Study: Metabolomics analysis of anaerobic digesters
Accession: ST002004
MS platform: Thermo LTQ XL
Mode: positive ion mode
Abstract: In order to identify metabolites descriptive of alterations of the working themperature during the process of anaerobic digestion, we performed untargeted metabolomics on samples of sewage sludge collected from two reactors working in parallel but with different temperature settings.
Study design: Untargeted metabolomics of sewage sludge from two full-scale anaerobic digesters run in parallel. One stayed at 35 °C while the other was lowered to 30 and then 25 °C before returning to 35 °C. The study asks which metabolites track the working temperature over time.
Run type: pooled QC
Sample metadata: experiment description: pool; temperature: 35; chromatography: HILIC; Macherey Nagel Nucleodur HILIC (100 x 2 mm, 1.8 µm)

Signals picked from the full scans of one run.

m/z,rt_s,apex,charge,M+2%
573.407,50,1.0e4,-,-
194.504,50,1.0e4,-,-
79.029,50,8.0e3,-,-
258.242,51,3.3e5,1,-
488.341,51,2.1e4,-,-
372.222,51,2.0e4,-,-
140.001,51,1.5e4,-,-
319.226,51,1.5e4,-,-
430.301,51,1.3e4,-,-
532.367,51,9.9e3,-,-
406.202,52,3.0e5,1,-
304.299,52,5.5e4,1,-
326.378,52,2.1e4,-,-
399.357,52,2.1e4,-,-
342.248,52,1.4e4,-,-
302.268,52,1.3e4,-,-
328.233,52,1.3e4,-,-
268.097,52,1.2e4,-,-
286.118,52,1.1e4,-,-
168.960,52,1.1e4,-,-
358.367,53,3.3e4,-,-
101.070,53,3.0e4,-,-
356.352,53,2.4e4,-,-
118.086,53,2.2e4,-,-
246.206,53,1.3e4,-,-
372.259,53,1.1e4,-,-
192.141,53,8.2e3,-,-
328.321,53,3.2e4,-,-
330.336,53,3.1e4,-,-
316.211,53,2.1e4,-,-
334.295,53,1.5e4,-,-
118.086,53,1.3e4,-,-
123.091,54,1.0e5,-,-
372.347,54,2.8e4,1,-
124.086,54,1.7e4,-,-
302.305,55,5.1e4,1,-
370.331,55,1.5e4,-,-
227.175,56,4.0e4,-,-
288.117,57,8.2e3,-,-
74.096,58,5.4e4,-,-
